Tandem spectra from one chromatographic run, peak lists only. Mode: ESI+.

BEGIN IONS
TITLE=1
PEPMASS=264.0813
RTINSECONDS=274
40.9607 11
45.0445 100
67.9784 11
86.0907 11
90.0533 11
124.0684 11
134.0065 11
134.0163 22
184.0911 11
190.0045 11
202.1037 22
216.0527 22
220.1200 11
222.1134 11
END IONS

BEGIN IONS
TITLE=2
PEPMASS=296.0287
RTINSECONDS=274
87.0425 50
165.9656 50
279.1028 50
279.1263 100
END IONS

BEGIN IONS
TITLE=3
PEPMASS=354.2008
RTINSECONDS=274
85.0236 6
86.0894 3
112.8920 12
137.0673 100
138.0595 12
139.0602 6
145.0610 3
159.0584 3
168.0631 3
169.0702 3
186.0755 3
187.0794 3
218.1397 6
296.0173 6
END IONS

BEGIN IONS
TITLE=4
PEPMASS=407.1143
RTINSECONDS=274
127.9949 14
194.0235 14
200.0612 27
240.0471 14
246.0276 14
258.0670 100
END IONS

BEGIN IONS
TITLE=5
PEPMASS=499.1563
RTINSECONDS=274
242.1024 20
280.0521 100
369.0721 20
369.0883 20
403.0861 20
433.1045 20
451.1272 20
463.1267 40
481.1283 40
481.1499 20
499.1592 60
END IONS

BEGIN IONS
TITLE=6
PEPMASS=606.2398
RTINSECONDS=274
564.2381 9
589.2193 9
606.2352 100
END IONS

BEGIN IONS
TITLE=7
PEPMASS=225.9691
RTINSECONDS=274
102.9633 100
103.0375 100
107.0425 100
END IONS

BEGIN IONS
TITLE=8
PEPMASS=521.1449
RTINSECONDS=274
264.2715 17
280.0571 100
521.1410 69
END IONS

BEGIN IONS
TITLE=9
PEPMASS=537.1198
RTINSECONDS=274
280.0453 59
281.0433 15
282.0454 15
296.0370 100
407.0432 15
END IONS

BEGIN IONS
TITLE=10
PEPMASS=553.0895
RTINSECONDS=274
112.8951 5
165.9585 5
237.9900 5
296.0273 100
553.0956 15
END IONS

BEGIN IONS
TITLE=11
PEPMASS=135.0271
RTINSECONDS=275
46.9746 100
53.0405 100
60.9926 100
63.0074 100
72.9892 50
73.9951 50
87.0020 50
END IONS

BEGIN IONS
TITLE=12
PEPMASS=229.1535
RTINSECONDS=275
40.9652 7
65.0380 7
70.0623 100
78.0341 20
79.9763 7
81.9946 33
82.0022 7
86.9575 20
92.0554 13
93.9935 13
94.0684 46
137.0708 13
141.9905 13
144.0154 13
END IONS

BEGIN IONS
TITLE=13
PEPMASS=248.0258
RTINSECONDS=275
81.9946 67
82.0022 67
86.9588 100
98.9578 67
98.9718 33
115.9872 67
125.0928 33
139.9833 67
141.9972 67
142.0022 67
144.0070 33
144.0171 33
END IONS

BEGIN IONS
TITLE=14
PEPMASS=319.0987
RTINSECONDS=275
81.9958 75
86.9522 25
96.9191 25
141.9955 50
144.0205 75
187.9995 100
END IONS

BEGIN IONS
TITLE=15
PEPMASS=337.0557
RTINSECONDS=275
79.9788 23
81.9971 34
86.9522 11
110.9684 11
113.9667 11
115.9827 23
120.0971 11
142.0006 45
144.0070 56
161.9855 11
187.9975 100
228.0418 11
292.0251 11
319.1075 11
END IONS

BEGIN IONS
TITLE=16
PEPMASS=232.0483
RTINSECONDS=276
58.0633 7
60.0851 7
61.0080 7
72.0820 15
82.9926 15
85.0250 29
112.9981 7
132.0762 7
132.0859 15
133.0470 7
133.0859 15
133.0956 15
160.0739 22
161.0853 100
END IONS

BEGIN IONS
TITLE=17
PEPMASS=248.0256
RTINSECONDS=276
81.9894 33
81.9971 67
86.9574 100
93.9921 67
98.9745 33
115.9857 67
141.9955 67
144.0154 67
187.9994 33
END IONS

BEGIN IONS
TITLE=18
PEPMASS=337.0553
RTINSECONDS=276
81.9945 13
86.9535 6
93.9962 6
111.9995 6
114.8896 6
115.9812 13
141.9988 31
144.0171 41
161.9980 6
188.0090 100
198.0036 6
218.9750 6
337.0551 6
END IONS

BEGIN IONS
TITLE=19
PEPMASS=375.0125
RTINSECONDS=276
156.0372 100
244.0788 100
258.0628 100
375.0136 100
END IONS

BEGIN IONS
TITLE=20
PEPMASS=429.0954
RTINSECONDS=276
150.0624 33
207.9914 33
250.0401 67
262.0192 67
280.0523 100
280.0711 33
299.0256 33
299.0450 67
355.0143 33
381.0819 67
411.0675 67
411.0846 33
429.0931 100
END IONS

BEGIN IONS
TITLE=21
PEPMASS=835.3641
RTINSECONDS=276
225.9648 9
663.9114 9
835.3593 100
END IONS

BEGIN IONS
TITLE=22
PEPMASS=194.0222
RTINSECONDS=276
40.9625 100
45.0436 100
94.0302 100
146.0546 100
END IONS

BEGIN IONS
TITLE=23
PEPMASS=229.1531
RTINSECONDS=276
70.0669 100
81.9996 16
86.9587 11
98.9592 5
141.9921 5
144.0103 5
END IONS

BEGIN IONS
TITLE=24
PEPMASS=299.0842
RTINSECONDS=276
56.0488 67
104.0555 67
118.0515 33
127.9918 33
133.0291 67
133.0388 100
150.0538 67
200.0455 33
210.0352 67
258.0628 33
264.2645 33
END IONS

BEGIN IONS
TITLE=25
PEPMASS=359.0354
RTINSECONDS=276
72.0785 25
140.0564 25
163.9821 25
209.9884 25
223.0781 50
240.0974 50
359.0396 100
END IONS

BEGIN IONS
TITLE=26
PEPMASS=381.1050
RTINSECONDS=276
162.0713 67
194.0217 33
209.9945 100
210.0047 33
263.0438 33
308.0791 67
308.1013 67
321.0785 33
END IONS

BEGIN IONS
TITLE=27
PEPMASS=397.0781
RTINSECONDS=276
144.0120 33
188.0071 100
209.9884 33
210.0108 33
225.9733 67
225.9859 33
324.0641 67
324.0768 67
337.0473 67
END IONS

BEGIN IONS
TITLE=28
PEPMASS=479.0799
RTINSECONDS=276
112.8846 33
222.0131 33
237.9900 100
258.0515 33
258.0786 67
260.0599 33
280.0453 33
280.0641 67
296.0176 67
296.0369 33
END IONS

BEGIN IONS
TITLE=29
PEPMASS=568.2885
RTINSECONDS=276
136.0805 4
209.9904 4
271.1227 8
281.1563 4
288.1549 8
420.2293 4
451.2112 4
469.1981 8
469.2103 4
550.2702 4
568.2914 100
END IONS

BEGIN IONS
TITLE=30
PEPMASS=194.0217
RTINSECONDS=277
135.0448 100
END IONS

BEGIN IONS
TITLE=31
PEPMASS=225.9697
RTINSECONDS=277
102.9703 100
END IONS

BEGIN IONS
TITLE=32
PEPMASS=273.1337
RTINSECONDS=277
92.0459 4
95.0741 4
108.0771 4
137.0674 100
187.0276 4
215.0212 4
END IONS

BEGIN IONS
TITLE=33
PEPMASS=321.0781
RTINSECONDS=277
104.0483 50
112.8935 50
157.0780 50
172.0192 100
172.0321 50
228.0438 50
END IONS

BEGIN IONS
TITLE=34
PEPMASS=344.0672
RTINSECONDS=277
70.0646 50
89.0560 50
98.9745 50
112.8905 50
114.8850 50
327.0711 100
END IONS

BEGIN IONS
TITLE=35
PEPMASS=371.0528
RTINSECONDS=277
70.0610 14
104.0526 41
129.0479 27
133.0291 41
138.0563 100
144.0608 27
150.0537 41
150.0658 27
168.0613 27
186.0698 27
204.0763 27
254.1519 27
327.0228 27
327.0381 27
END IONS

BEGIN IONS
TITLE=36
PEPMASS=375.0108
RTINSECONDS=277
182.0170 100
END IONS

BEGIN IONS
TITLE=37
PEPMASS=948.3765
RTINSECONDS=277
571.1891 100
571.2160 100
834.3235 100
834.3438 100
END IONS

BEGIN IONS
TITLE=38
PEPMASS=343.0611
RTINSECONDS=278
126.0485 50
171.0420 50
186.0871 50
198.1617 50
263.1326 100
263.1554 50
END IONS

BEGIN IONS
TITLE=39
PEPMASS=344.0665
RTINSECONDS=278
70.0610 100
72.0832 100
89.0547 100
98.9829 100
114.8955 100
120.9655 100
133.0874 100
247.1243 100
303.1119 100
327.0635 100
327.0813 100
END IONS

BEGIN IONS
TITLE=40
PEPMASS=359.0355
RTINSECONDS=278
72.0820 40
131.1122 20
137.0806 40
139.9133 20
140.0663 40
143.1128 60
171.1081 20
189.1223 20
223.0632 20
223.0779 40
225.0910 20
240.0951 60
240.1082 60
359.0367 100
END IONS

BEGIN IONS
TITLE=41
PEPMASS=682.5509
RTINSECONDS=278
264.2621 50
264.2781 25
502.4834 25
593.2651 25
682.5567 100
END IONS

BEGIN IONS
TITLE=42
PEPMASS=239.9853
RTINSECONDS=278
55.0528 33
86.0309 33
98.9816 67
119.0768 67
127.0588 33
137.0725 33
165.0583 100
165.0692 67
166.0745 67
168.0834 67
168.0962 67
179.0755 67
180.0792 67
195.0803 67
END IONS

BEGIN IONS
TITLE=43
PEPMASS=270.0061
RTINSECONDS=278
81.9870 15
81.9946 45
86.9562 15
93.9963 15
115.9782 15
115.9873 15
136.0724 15
139.9867 45
142.0023 100
144.0121 60
188.0034 30
END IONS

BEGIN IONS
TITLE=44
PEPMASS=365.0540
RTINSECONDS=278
194.0199 100
194.0376 35
END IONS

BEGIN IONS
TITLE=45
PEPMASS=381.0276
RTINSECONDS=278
84.0445 33
144.0678 33
194.0141 67
194.0278 67
209.9825 67
209.9947 67
210.0069 67
260.0080 33
263.0577 33
282.1353 33
304.0525 33
308.0868 100
321.0939 33
END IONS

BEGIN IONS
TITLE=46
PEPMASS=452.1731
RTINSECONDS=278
98.0569 50
126.0597 50
265.0398 50
280.0596 50
303.1075 50
321.1015 50
355.1789 100
355.1947 50
END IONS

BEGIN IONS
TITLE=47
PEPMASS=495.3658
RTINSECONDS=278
209.9967 100
225.9756 100
237.9729 100
278.0432 100
296.0227 100
364.0096 100
421.0222 100
END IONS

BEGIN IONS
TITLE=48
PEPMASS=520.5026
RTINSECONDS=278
89.0548 15
114.8852 15
133.0795 15
177.1177 15
184.0781 31
252.2606 15
252.2785 15
256.2670 15
264.2648 100
282.2793 31
327.0106 15
371.0326 15
371.0569 31
476.0906 15
END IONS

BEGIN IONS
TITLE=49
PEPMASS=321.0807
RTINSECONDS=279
104.0556 33
112.9026 33
128.0364 67
138.0383 33
146.0021 33
172.0250 100
172.0342 33
182.0172 33
199.0651 33
227.0775 33
228.0569 67
273.0608 33
275.0684 33
276.0528 33
END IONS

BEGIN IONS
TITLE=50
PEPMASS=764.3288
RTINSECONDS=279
764.2495 17
764.3116 100
764.3427 89
764.4049 17
764.4554 9
END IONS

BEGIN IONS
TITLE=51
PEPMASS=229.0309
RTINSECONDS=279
56.9626 33
70.0623 67
81.9921 67
86.9601 100
94.0017 33
95.0510 33
100.9697 33
141.9957 100
142.0090 67
END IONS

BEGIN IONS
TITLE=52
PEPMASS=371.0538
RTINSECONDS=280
73.0445 50
129.0481 50
129.0577 50
133.0325 75
138.0565 100
150.0540 75
150.0660 50
168.0579 50
168.0689 50
186.0701 50
204.0786 50
228.0038 75
309.0198 75
339.0241 100
END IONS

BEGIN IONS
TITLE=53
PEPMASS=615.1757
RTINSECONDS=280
112.8907 5
168.0525 5
225.9756 5
371.1734 5
521.4815 5
555.1238 5
613.2281 5
615.1819 100
END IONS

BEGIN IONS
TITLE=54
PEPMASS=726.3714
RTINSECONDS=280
114.9048 17
222.0092 17
455.2204 34
455.2324 34
455.2444 17
726.3691 100
END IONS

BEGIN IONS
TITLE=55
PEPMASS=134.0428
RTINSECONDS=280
44.0542 50
61.0157 50
88.0301 100
END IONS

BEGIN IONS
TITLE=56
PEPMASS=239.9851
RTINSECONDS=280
40.9590 80
56.0468 20
98.9565 20
108.0510 20
109.0407 20
118.0623 40
119.0737 20
123.0471 20
149.0470 40
165.0638 100
168.0889 60
179.0718 40
180.0849 60
195.0784 40
END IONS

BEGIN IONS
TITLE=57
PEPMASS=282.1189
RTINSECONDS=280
40.9644 1
55.0174 1
59.0484 1
94.9209 1
124.0077 13
139.9900 1
149.9868 1
150.0729 100
156.0286 1
167.9978 1
200.0179 3
200.0338 3
END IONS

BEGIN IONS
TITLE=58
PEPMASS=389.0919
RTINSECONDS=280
112.8907 7
130.0558 15
188.0323 7
206.0446 100
227.9550 7
258.0608 7
258.0766 7
END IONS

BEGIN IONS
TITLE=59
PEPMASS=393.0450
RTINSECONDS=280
184.9314 13
194.0258 26
206.0426 40
209.9947 40
210.0089 13
222.0176 100
242.1225 26
244.0615 13
343.0517 13
END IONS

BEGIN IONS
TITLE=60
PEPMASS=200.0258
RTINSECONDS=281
67.9807 50
70.0669 75
72.0832 25
96.0027 25
98.0624 25
98.9648 25
98.9759 100
124.0122 25
END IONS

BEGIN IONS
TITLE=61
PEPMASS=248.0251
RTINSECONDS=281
81.9907 100
86.9588 100
98.9675 50
115.9781 50
141.9922 100
142.0072 100
144.0103 100
144.0204 100
187.9994 50
END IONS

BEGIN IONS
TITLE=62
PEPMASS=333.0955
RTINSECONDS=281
207.0643 100
301.0654 100
END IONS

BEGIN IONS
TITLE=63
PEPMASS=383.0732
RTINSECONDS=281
177.9789 40
189.9795 100
222.0153 80
222.0278 40
236.0106 40
254.0244 60
307.0194 40
319.0146 60
321.0231 40
321.0382 40
342.0864 40
351.0329 80
351.0486 80
383.0678 60
END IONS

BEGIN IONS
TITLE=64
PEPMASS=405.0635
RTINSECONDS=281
162.0195 4
168.0031 4
174.0193 9
184.0513 9
184.9350 4
206.0404 18
222.0090 100
234.0157 4
243.9998 4
244.0810 4
END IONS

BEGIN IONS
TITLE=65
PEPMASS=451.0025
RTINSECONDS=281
112.8936 50
206.0384 100
209.9904 50
222.0069 100
280.0476 50
280.0617 50
END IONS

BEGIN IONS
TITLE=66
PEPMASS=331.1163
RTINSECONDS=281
200.0257 100
END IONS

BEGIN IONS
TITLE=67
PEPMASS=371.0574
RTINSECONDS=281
111.0498 33
129.0592 67
133.0243 33
133.0372 33
150.0590 33
168.0705 67
189.9698 33
204.0784 33
211.1466 33
242.0108 33
267.0037 33
339.0212 100
353.0578 67
371.0539 67
END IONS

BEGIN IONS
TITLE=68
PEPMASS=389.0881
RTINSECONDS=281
174.0137 6
206.0424 100
261.1488 6
287.9832 6
END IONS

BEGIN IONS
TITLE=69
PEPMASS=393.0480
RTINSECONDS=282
136.9441 25
206.0363 50
209.9884 25
210.0026 25
222.0132 100
333.0810 25
343.0513 25
END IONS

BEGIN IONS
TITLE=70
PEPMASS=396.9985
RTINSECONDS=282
40.9616 50
237.9770 50
324.0541 100
324.0692 50
END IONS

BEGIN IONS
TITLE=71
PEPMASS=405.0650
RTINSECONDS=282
206.0343 19
222.0090 100
244.0657 6
END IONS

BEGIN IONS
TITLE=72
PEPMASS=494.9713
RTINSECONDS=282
112.8951 11
222.0027 11
237.9921 100
296.0297 11
END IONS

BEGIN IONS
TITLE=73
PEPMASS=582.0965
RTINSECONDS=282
112.8906 33
176.8708 33
222.0111 100
222.0320 67
237.9748 33
320.0721 33
383.0596 67
383.0816 33
388.9789 33
399.0398 67
564.0751 33
582.0955 100
END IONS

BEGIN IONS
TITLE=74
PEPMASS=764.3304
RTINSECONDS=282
112.8966 100
237.9921 100
END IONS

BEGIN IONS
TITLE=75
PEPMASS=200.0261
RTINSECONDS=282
54.9860 40
67.9807 60
70.0633 20
96.0081 20
98.9716 100
98.9884 20
111.0896 20
114.0910 20
121.9892 20
124.0105 40
END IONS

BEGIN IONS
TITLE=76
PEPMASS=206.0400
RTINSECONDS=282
45.0445 75
72.0748 25
82.9938 100
86.0946 25
111.0022 25
119.0627 25
124.0277 50
140.0529 25
147.0547 25
160.0897 25
END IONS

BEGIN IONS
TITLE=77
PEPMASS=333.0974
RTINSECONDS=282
135.0283 50
184.0377 50
207.0560 100
253.0687 50
255.0532 50
255.0666 50
END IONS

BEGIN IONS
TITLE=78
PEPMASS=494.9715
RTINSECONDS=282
112.8934 12
222.0129 24
237.9854 100
237.9984 49
238.0114 12
END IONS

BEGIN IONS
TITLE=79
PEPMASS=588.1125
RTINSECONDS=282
206.0300 15
206.0502 30
222.0087 100
389.0726 15
389.0893 30
405.0464 30
405.0775 46
588.1077 15
END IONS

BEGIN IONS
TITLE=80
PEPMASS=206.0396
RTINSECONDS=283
45.0407 100
45.0445 33
56.0477 33
61.0046 33
83.0002 67
84.0404 33
118.0605 33
124.0183 33
189.0894 33
END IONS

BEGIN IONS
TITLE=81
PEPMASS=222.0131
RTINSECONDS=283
55.0506 4
56.0456 4
70.0598 4
81.0265 4
84.0417 17
96.0384 13
97.0241 9
98.0525 9
98.9744 100
99.0443 4
108.0770 4
126.0516 13
138.0578 58
144.0675 13
END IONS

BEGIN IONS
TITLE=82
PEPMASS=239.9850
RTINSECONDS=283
40.9616 100
70.0669 20
98.9758 40
116.9485 20
165.0616 20
166.0615 20
168.0831 20
195.0760 20
196.0802 20
END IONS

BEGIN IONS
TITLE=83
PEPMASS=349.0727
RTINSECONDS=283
96.0108 41
123.9995 100
124.0105 28
140.0047 28
156.0247 14
168.0029 41
168.0102 14
188.0011 14
200.0214 97
282.0992 14
END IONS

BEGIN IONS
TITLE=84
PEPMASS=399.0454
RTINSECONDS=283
61.0079 20
70.0610 20
97.0227 40
102.0526 60
129.0494 20
136.0541 80
145.0288 40
216.0072 20
237.9789 60
250.0909 100
264.1021 20
END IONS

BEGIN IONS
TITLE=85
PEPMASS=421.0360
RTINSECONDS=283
199.1182 4
200.0155 4
205.9534 4
221.9857 4
222.0108 60
237.9875 100
260.0392 7
260.0482 4
343.0613 7
343.0821 7
END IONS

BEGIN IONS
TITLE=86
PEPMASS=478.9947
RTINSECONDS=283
112.8919 12
112.9039 6
222.0150 43
229.9426 6
237.9832 100
296.0221 6
421.0184 6
END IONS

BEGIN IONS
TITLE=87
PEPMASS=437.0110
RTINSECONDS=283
237.9901 100
END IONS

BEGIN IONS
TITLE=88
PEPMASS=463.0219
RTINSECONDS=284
147.0635 9
206.0325 19
206.0446 19
222.0154 100
229.9430 9
344.1247 9
344.1456 9
END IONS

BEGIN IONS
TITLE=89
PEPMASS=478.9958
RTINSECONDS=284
112.8877 7
112.8936 13
222.0175 96
237.9836 100
END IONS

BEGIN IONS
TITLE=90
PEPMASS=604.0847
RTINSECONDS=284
206.0466 19
222.0112 77
237.9880 100
383.0626 6
405.0500 31
405.0811 31
421.0452 25
421.0711 12
604.0929 12
END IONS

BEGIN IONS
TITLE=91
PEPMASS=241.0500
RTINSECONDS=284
54.9840 6
56.9647 6
96.0179 17
98.9774 48
121.9879 11
121.9956 6
124.0061 100
140.0066 17
168.0105 6
200.0337 11
END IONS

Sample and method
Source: Homo sapiens
Acquired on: ABI Sciex 6600 TripleTOF
Study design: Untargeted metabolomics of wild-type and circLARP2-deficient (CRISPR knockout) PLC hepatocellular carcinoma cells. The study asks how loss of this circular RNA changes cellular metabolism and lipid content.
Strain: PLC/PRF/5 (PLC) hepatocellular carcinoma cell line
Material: Cultured cells
Genotype: circLARP2 knockout
This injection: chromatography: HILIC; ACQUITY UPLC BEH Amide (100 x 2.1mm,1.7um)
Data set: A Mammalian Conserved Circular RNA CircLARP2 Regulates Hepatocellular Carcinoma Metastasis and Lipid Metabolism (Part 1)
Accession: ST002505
